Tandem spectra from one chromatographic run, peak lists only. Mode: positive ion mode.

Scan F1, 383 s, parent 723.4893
685.4391 12
665.4604 10
664.4576 42
663.4538 100
608.3934 12
607.3929 34
552.3293 6
551.3295 21
495.2663 16
439.2025 5

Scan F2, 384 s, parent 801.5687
801.5676 100
679.4568 9
621.4278 9
273.1840 20
244.1638 10
233.1757 10
186.1206 18
175.1317 15
157.1025 11
117.0876 14

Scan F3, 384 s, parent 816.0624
816.0611 100
814.5529 21
814.0925 5
813.6420 5
813.5974 7
813.0725 3
663.4563 3
447.2944 3
233.1731 5
117.0852 7

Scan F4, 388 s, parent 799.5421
797.6099 48
796.5926 31
505.3386 21
283.2636 100
255.2230 36
227.2002 72
175.1351 37
157.1203 20
137.1045 35
117.0876 31

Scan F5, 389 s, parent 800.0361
797.6202 44
796.5624 25
283.2649 100
255.2294 25
239.1468 28
227.1983 57
175.1317 64
133.0803 40
118.0907 26
117.0850 48

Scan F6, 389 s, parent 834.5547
832.6220 20
831.6034 28
563.3894 20
309.2798 100
302.2090 33
283.2637 31
273.1864 31
227.2002 61
186.1200 27
117.0860 37

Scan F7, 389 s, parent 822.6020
283.2623 50
262.1978 52
233.1718 92
227.1980 81
204.1512 48
175.1309 86
157.1222 50
137.1024 45
117.0870 100
108.0819 43

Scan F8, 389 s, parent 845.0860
845.0775 100
843.5713 28
842.6023 20
842.1122 12
842.0190 12
841.5005 14
309.2825 13
291.2187 16
283.2578 11
227.2037 19

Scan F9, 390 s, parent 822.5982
291.2131 82
262.1942 56
233.1731 100
204.1522 44
175.1313 86
137.1027 64
117.0871 78
108.0813 50
101.0915 39
87.0387 37

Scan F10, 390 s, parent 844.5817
844.5793 100
842.6105 6
842.0961 6
841.8945 6
841.5811 5
621.4121 4
375.1983 4
309.2748 9
227.1987 6
117.0895 5

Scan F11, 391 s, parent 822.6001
291.2163 45
262.1967 46
233.1741 100
204.1517 32
175.1302 100
166.1244 44
157.1199 34
117.0869 49
108.0799 41
99.0757 30

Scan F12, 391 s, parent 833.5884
830.0557 100
829.5635 48
621.4175 49
447.2933 70
302.2103 55
273.1842 75
233.1722 61
227.2010 52
186.1223 66
117.0902 49

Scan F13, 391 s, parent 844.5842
844.5812 100
842.6094 9
842.5290 4
842.1019 9
841.6029 4
795.5430 5
447.2832 4
301.2002 3
166.1263 3
117.0834 4

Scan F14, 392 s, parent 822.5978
291.2163 55
262.1964 51
233.1732 100
204.1497 34
175.1311 76
166.1255 26
157.1190 31
137.1024 29
117.0862 50
108.0814 33

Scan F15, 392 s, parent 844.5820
844.5810 100
842.6091 9
842.1093 6
841.6077 2
840.6584 2
621.4375 2
447.2928 3
389.2528 3
227.2001 4
117.0868 4

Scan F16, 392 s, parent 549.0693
337.1017 28
298.3443 16
233.1736 20
195.1410 12
175.1328 36
137.1033 55
117.0864 100
115.0708 16
108.0814 66
87.0414 14

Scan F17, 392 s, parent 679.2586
677.4731 4
525.3544 4
438.2947 4
367.1374 6
366.1406 19
365.1342 100
338.1045 11
337.1026 42
247.8308 3
175.1317 3

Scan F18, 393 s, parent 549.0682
337.1006 26
311.3044 18
233.1710 52
233.1334 15
175.1297 49
166.1257 36
137.1035 58
117.0882 79
108.0812 100
99.0764 16

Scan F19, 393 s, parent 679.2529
677.4664 3
554.3721 4
367.1439 4
366.1408 25
365.1363 100
338.1079 13
337.1035 66
157.1197 4
137.1043 5
108.0819 5

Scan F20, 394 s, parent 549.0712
337.1059 32
298.3456 52
233.1719 73
175.1334 49
137.1031 54
117.0897 72
115.0725 55
108.0812 100
87.0383 36
79.0587 38

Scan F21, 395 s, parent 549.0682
337.1054 33
298.3491 30
199.1648 39
175.1292 55
157.1169 28
137.1015 37
117.0848 100
115.0718 51
108.0821 87
87.0386 55

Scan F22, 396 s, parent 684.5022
367.1402 40
337.1034 38
233.1733 39
175.1305 61
166.1215 45
157.1174 29
137.1030 39
117.0883 100
108.0814 34
87.0386 40

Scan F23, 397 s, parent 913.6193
913.6248 100
911.6064 5
910.6223 6
910.0624 5
909.2466 4
461.3035 4
379.3322 5
283.2672 5
255.2336 5
227.1999 18

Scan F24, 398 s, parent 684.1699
367.1355 22
366.1407 29
337.1042 37
233.1732 72
175.1310 82
166.1255 37
137.1029 51
117.0864 100
115.0720 38
101.0909 34

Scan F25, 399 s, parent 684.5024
366.1456 25
337.1047 27
233.1725 54
175.1297 90
157.1193 24
137.1031 44
117.0886 100
115.0702 46
108.0800 59
101.0892 26

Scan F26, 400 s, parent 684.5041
233.1728 58
176.1329 17
175.1313 82
166.1243 20
157.1203 26
117.0862 100
115.0713 29
108.0817 67
101.0918 24
99.0733 21

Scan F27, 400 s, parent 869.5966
869.5965 100
867.6521 8
590.3190 8
563.3729 10
506.3575 7
273.1878 7
227.2007 11
186.1230 19
185.1180 8
157.1290 9

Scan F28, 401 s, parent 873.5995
873.5965 100
871.6237 11
871.1453 6
870.6006 18
869.5952 10
796.5560 7
505.3350 7
255.2305 5
157.1225 5
101.0898 5

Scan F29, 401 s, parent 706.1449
706.1495 33
564.3848 5
448.2859 5
366.1375 14
365.1348 100
233.1747 12
193.7728 7
175.1287 13
166.1237 6
117.0851 7

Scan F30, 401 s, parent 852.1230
291.2168 88
262.1964 32
233.1740 56
175.1299 100
166.1262 43
137.1017 30
117.0858 54
115.0705 25
108.0811 28
101.0896 36

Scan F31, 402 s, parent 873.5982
873.6025 100
871.6337 9
871.1154 8
737.4902 6
679.4588 5
447.2931 6
227.1972 5
215.1450 6
186.1219 7
117.0861 6

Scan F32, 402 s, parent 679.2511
366.1401 18
365.1361 100
338.1061 14
337.1051 37
291.2167 4
233.1746 4
175.1325 11
166.1219 3
117.0869 9
87.0387 3

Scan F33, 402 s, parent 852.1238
291.2173 56
262.1945 42
233.1737 98
204.1524 44
175.1292 100
157.1191 34
137.1024 31
117.0870 75
115.0720 38
99.0749 27

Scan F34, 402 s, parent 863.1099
859.0750 71
795.5476 64
563.3751 56
505.3318 64
447.2998 81
331.2250 53
302.2055 57
244.1656 59
186.1216 100
117.0892 52

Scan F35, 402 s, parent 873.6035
873.6010 100
871.6362 16
871.1323 9
870.6072 5
738.5140 4
563.3814 5
447.2867 5
389.2668 4
233.1698 5
117.0887 5

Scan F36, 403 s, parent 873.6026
873.6030 100
871.6844 3
871.6239 15
871.1311 9
870.6723 3
870.6207 3
869.6688 2
795.5447 2
302.2092 5
175.1297 2

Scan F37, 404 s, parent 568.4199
485.3769 43
412.3738 24
411.3596 100
282.2758 20
233.1715 31
175.1336 54
137.1030 68
117.0856 92
108.0807 51
87.0388 42

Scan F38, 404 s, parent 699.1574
679.4627 77
621.4170 61
447.2975 77
438.2903 100
267.1807 79
244.1639 88
175.1314 63
157.0999 65
117.0882 72
99.0755 85

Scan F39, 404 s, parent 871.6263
871.6323 100
868.6727 60
679.4536 34
563.3712 52
505.3362 37
447.2874 40
255.2278 57
244.1654 91
175.1306 37
117.0864 57

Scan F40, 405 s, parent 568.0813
486.3856 16
485.3773 31
411.3633 44
233.1755 46
175.1299 78
166.1241 35
137.1059 39
117.0872 54
115.0726 28
108.0817 100

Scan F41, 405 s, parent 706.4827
706.4854 69
703.5552 11
702.5673 9
366.1414 14
365.1365 100
283.2697 8
233.1736 9
117.0870 14
108.0805 10
87.0366 8

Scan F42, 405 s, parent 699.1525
525.8536 62
467.3066 100
409.7642 48
409.2703 91
267.1737 58
233.1749 59
186.1235 49
175.1307 48
166.1250 54
117.0868 86

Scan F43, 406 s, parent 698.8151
621.4287 67
496.3327 48
447.2924 63
438.7871 64
409.2657 67
380.7462 51
186.1220 100
175.1287 86
117.0859 72
99.0766 66

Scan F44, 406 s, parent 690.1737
621.4188 32
244.1654 39
233.1749 34
215.1479 42
195.1475 49
175.1318 76
166.1260 56
117.0870 67
108.0812 100
87.0370 32

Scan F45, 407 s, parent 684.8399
233.1751 51
176.1358 15
175.1307 59
166.1261 16
137.1030 29
117.0860 100
115.0704 26
108.0832 30
99.0753 26
87.0392 22

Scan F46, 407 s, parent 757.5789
757.5768 100
755.5886 6
755.1079 7
754.5639 7
753.6113 5
622.4240 5
445.2263 5
416.2301 5
337.0907 5
233.1795 6

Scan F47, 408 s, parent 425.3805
425.3816 100
407.3629 30
293.1148 16
237.0528 24
229.1994 18
205.1918 31
203.1775 18
191.1749 18
189.1623 17
180.9883 66

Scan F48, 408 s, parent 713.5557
713.5552 100
711.1387 9
710.4655 14
710.1389 9
505.3448 9
447.2913 17
267.1771 12
195.1485 9
175.1313 21
117.0899 20

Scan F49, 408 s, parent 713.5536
713.5539 100
447.2989 9
389.2288 8
291.1511 9
244.1698 9
233.1729 15
215.1465 8
166.1234 10
137.1037 11
117.0854 11

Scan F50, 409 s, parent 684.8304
425.3131 16
291.2170 34
233.1736 40
175.1310 81
166.1258 14
137.1032 29
117.0869 100
115.0706 17
108.0809 48
99.0753 35

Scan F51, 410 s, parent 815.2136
813.6251 30
429.0909 28
416.0357 19
415.0311 20
356.0652 59
355.0676 100
299.0620 56
281.0503 19
239.0932 57
225.0412 22

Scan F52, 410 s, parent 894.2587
445.1179 47
371.1034 95
357.0616 24
356.0739 41
355.0713 100
309.2801 25
299.0617 29
281.0526 28
239.0947 26
223.0603 43

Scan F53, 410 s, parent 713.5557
713.5527 100
711.5701 9
711.1343 9
564.3853 10
215.1471 11
175.1302 27
166.1293 11
117.0858 16
108.0839 11
99.0753 10

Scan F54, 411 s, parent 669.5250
669.5320 100
667.5970 10
632.1225 6
379.9919 6
299.1675 7
233.1518 10
205.2032 7
189.1154 6
117.9535 7
87.0375 7

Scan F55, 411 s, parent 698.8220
618.4697 76
617.4584 100
505.3266 74
496.3333 71
447.2978 69
364.2437 70
313.2025 79
247.8272 77
157.0999 87
117.0887 82

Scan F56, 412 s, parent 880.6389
291.2153 31
262.1953 22
233.1713 71
176.1333 24
175.1284 100
157.1196 32
137.1016 33
117.0877 38
108.0810 26
101.0925 28

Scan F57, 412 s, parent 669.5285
669.5291 100
667.5667 8
667.5217 5
646.4561 5
643.5894 6
588.4491 6
365.1283 8
337.0998 9
233.1533 8
127.0078 5

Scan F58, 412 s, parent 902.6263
902.6201 100
900.6404 17
900.1359 10
899.6249 13
899.0503 11
853.6093 7
835.5660 6
563.3698 7
309.2800 9
215.1385 7

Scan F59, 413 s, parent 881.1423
349.2553 26
291.2169 25
233.1745 70
195.1477 26
175.1320 100
157.1234 29
137.1007 51
117.0864 81
115.0688 47
108.0816 31

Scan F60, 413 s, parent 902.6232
902.6198 100
900.6488 17
900.1478 11
853.5759 4
795.5464 9
737.5108 6
563.3721 6
505.3410 5
233.1790 5
99.0771 5

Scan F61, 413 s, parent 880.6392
291.2147 43
233.1736 99
204.1544 65
195.1494 54
175.1307 100
157.1187 32
137.1023 53
117.0873 91
99.0748 34
87.0380 36

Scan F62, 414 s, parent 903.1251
903.1246 100
901.6190 24
901.1480 13
900.6530 14
900.1384 6
899.6134 5
899.1332 8
738.5001 7
505.3275 5
159.1360 5

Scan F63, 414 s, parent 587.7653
586.0539 38
233.1724 54
175.1302 87
166.1260 33
146.1111 21
137.1037 24
117.0876 100
108.0804 78
99.0748 21
87.0379 26

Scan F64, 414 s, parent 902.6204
902.6211 100
900.6513 8
900.1497 12
899.6461 4
899.6085 3
505.3366 3
447.2802 3
389.2481 3
309.2814 3
186.1211 7

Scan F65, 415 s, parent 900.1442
900.1439 100
795.5386 38
621.4150 42
505.3413 31
447.2986 43
273.1890 34
215.1429 48
177.1130 27
175.1310 39
117.0841 30

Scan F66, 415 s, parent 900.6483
900.6417 100
853.5947 36
738.5029 38
737.5044 32
679.4716 70
621.4624 27
561.3606 33
302.2087 26
117.0853 30
115.0694 34

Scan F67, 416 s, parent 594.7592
447.2991 40
389.2514 33
233.1719 41
215.1471 56
195.8031 41
166.1235 86
157.1194 49
137.1068 36
117.0875 100
108.0835 39

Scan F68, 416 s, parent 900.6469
900.6603 100
679.4515 70
621.4239 80
505.3403 85
447.2878 79
233.1742 90
227.1937 74
186.1237 86
175.1288 93
115.0714 67

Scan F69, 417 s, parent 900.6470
900.6416 100
795.5445 21
737.4908 25
680.4695 21
679.4576 47
621.4171 23
563.3764 22
302.2039 21
255.2359 36
157.1190 36

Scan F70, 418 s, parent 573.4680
573.4699 21
571.4554 21
570.4518 16
337.0964 16
309.8879 12
261.1071 25
177.1632 100
163.1445 13
161.1351 15
121.0960 14

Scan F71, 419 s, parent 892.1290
389.2626 47
360.2522 69
331.2293 47
273.1875 100
244.1640 98
233.1746 61
215.1421 48
186.1219 67
175.1303 56
117.0859 71

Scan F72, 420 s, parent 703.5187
365.1363 100
273.1891 16
233.1753 12
215.1413 13
175.1313 48
166.1239 11
157.1191 14
137.1028 12
117.0859 32
116.0754 12

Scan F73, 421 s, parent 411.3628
411.3626 100
384.9548 3
376.2510 3
275.2662 11
201.1247 3
191.1860 4
189.1606 3
177.0078 2
145.9603 2
135.1144 3

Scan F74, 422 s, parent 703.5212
366.1419 19
365.1372 100
309.2870 15
233.1750 31
195.1481 30
175.1321 54
137.1057 23
117.0867 31
108.0810 24
87.0387 14

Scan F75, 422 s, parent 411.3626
411.3629 100
393.0400 5
388.7874 5
351.2642 5
341.9908 5
275.2765 13
227.1324 7
164.1253 5
162.1013 6
95.0307 6

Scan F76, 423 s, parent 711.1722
708.5725 19
707.5848 23
619.4136 10
367.1438 11
366.1382 48
365.1362 100
175.1288 34
117.0863 25
115.0708 20
108.0819 23

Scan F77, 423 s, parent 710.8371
708.5848 14
707.5764 17
367.1427 8
366.1402 27
365.1363 100
233.1770 8
175.1329 14
157.1208 12
137.1023 12
117.0854 9

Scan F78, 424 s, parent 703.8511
366.1382 24
365.1369 100
233.1750 30
204.1519 13
175.1306 40
166.1284 13
137.1032 13
117.0859 53
115.0709 13
87.0385 12

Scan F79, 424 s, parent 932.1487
932.1439 100
930.6454 40
930.1733 14
929.1767 20
795.5377 15
505.3461 14
351.2123 10
233.1777 10
175.1261 14
157.1203 11

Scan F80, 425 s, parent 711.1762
708.5870 24
707.5803 25
505.3379 13
366.1406 30
365.1351 100
175.1293 26
166.1263 20
117.0851 15
115.0741 15
101.0906 19

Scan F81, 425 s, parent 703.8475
365.1335 100
357.1955 12
349.2595 12
233.1722 15
175.1292 43
157.1195 11
137.1023 12
118.0920 12
117.0864 31
108.0836 20

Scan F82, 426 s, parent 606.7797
425.3184 16
365.1343 19
292.2218 16
233.1735 53
175.1296 81
137.1024 44
117.0871 100
108.0815 81
99.0767 22
87.0379 32

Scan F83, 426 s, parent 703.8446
366.1449 23
365.1354 100
233.1765 25
195.1458 25
175.1306 68
166.1257 22
117.0873 71
115.0704 20
99.0754 25
87.0381 17

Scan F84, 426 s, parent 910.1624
349.2555 31
291.2139 49
262.1978 35
233.1737 100
175.1306 78
137.1034 43
117.0869 72
115.0699 33
108.0816 27
101.0901 27

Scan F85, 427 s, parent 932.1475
932.1438 100
930.6273 13
930.1613 8
929.6679 16
929.1661 8
563.3712 6
505.3272 4
377.2287 4
186.1190 4
175.1335 4

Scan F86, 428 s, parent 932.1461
932.1451 100
930.6373 8
930.1708 11
929.6773 4
929.1655 9
679.4581 5
622.4262 4
621.4160 6
563.3809 7
447.2967 9

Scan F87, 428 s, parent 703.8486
365.1337 100
321.2348 11
291.2157 16
233.1706 23
175.1312 48
137.1035 18
118.0929 11
117.0845 38
115.0702 14
108.0801 20

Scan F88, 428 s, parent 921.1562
563.3771 67
331.2264 74
302.2092 86
273.1842 75
244.1637 70
215.1460 65
186.1215 87
175.1315 100
117.0855 93
101.0891 69

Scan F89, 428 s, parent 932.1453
932.1420 100
930.6368 10
929.6727 11
929.1614 6
679.4708 5
621.4156 4
619.3948 3
447.2944 5
389.2505 5
157.0917 3

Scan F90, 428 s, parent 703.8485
366.1444 46
365.1360 100
291.2178 24
233.1730 36
175.1323 40
137.1033 16
117.0847 83
115.0722 24
108.0797 16
99.0758 23

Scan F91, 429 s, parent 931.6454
931.6462 100
929.6650 9
929.1694 7
928.1810 3
737.5061 4
679.4601 5
563.3809 3
233.1805 3
186.1198 2
117.0853 3

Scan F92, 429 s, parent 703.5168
365.1359 100
233.1750 26
175.1311 57
166.1261 15
137.1009 16
117.0875 66
115.0718 15
108.0825 22
99.0735 21
87.0388 17

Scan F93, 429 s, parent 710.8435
366.1369 23
365.1368 100
233.1759 17
204.1502 11
196.1364 10
175.1313 22
166.1255 17
137.1019 13
117.0860 14
108.0809 17

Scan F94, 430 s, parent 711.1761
366.1383 83
365.1347 100
233.1758 35
215.1437 27
186.1243 25
175.1325 60
137.1034 49
117.0873 61
108.0824 31
99.0748 44

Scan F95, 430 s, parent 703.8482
366.1408 22
365.1370 100
233.1754 53
204.1513 26
175.1321 58
166.1255 17
137.1048 17
117.0872 61
108.0802 65
87.0386 20

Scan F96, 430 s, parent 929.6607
929.6638 100
927.6961 19
737.4914 30
679.4558 17
563.3759 18
302.1907 14
273.1869 19
175.1307 38
157.1194 15
117.0860 27

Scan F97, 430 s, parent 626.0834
624.0352 15
623.0316 100
622.0298 19
541.0081 2

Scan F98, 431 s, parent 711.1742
366.1363 57
365.1346 100
233.1714 61
195.1451 46
175.1309 38
166.1254 41
117.0878 52
108.0812 72
101.0916 40
99.0755 40

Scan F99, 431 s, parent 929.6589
929.6646 100
921.6709 18
853.5775 19
795.5361 31
621.4147 20
564.3904 23
389.2571 21
215.1446 36
186.1234 21
117.0851 18

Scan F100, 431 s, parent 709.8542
366.1392 29
365.1347 100
233.1718 9
224.1691 9
175.1314 19
166.1253 14
157.1206 22
137.1044 23
117.0845 11
115.0719 12

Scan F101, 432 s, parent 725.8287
725.8315 100
679.4573 13
663.4476 37
551.3251 13
495.2683 13
409.2739 11
233.1714 12
115.0737 12
108.0813 13
87.0389 11

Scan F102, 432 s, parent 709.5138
447.2901 13
366.1351 23
365.1357 100
233.1780 16
175.1299 21
137.1025 19
117.0873 23
115.0707 14
108.0815 14
81.0247 13

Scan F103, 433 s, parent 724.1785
724.1705 48
722.5266 30
664.4411 36
663.4428 99
551.3331 51
467.3129 30
290.1510 36
233.1751 58
213.1167 28
175.1297 100

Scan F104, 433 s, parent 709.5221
505.3344 8
366.1353 22
365.1358 100
175.1320 9
166.1245 9
157.1247 7
137.1036 7
117.0859 20
115.0680 9
108.0811 14

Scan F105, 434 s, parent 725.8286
725.8342 100
664.4570 22
663.4621 35
496.2798 20
233.1706 33
175.1296 27
166.1258 23
137.1050 30
117.0888 46
108.0822 42

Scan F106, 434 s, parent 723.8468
664.4533 32
663.4569 100
607.3902 39
474.3127 46
233.1743 32
195.1403 33
175.1275 30
157.1003 32
155.0753 28
117.0869 51

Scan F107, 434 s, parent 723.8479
664.4474 38
663.4466 100
607.3858 42
409.7661 30
261.1340 47
233.1737 29
157.1231 40
117.0882 43
101.0919 35
99.0756 41

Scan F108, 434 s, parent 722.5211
663.4629 94
607.3878 72
553.3447 37
409.2794 43
291.2180 40
267.1746 51
248.1619 39
176.1365 37
175.1298 100
117.0851 63

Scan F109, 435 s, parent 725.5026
725.4951 100
664.4543 22
663.4524 38
552.3282 23
233.1751 19
175.1317 51
157.1215 18
117.0876 37
99.0763 21
87.0392 21

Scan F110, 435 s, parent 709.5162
366.1401 21
365.1372 100
215.1428 9
195.1479 15
175.1317 24
157.1217 17
137.1049 11
117.0857 14
115.0720 8
108.0818 14

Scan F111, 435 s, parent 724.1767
664.4598 95
663.4501 100
607.3901 49
291.2116 54
193.7719 48
175.1343 51
137.1023 49
117.0870 48
101.0914 60
81.0643 76

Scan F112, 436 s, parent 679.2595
367.1449 3
366.1381 20
365.1351 100
338.1093 7
337.1042 40

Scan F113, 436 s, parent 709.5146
389.2540 9
366.1471 13
365.1346 100
291.2149 13
233.1746 11
215.1474 16
175.1303 20
166.1270 22
117.0870 21
108.0848 10

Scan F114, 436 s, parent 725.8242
725.8328 100
664.4557 19
663.4504 31
261.1309 16
233.1729 13
215.1444 14
175.1290 22
117.0860 36
108.0813 13
101.0914 13

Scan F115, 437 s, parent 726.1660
726.1689 100
664.4581 13
663.4851 16
551.3255 12
306.2103 17
233.1735 24
213.7868 13
204.1495 13
175.1313 34
117.0873 19

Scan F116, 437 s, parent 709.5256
447.2961 16
389.2498 17
366.1451 13
365.1354 100
244.1667 13
175.1303 36
166.1252 12
137.1034 18
117.0850 20
108.0819 25

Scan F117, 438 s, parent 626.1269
624.0333 22
623.0311 100
622.0280 14
541.0123 3
117.0883 3

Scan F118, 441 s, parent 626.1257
624.0325 21
623.0312 100
622.0293 16
541.0106 7
477.9913 4
455.9873 4
245.9373 5
233.1730 4
175.1319 4
117.0875 7

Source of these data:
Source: Homo sapiens
Mass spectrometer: maXis
Run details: material: skin; clinical group: healthy
Title: DrugMetabolism
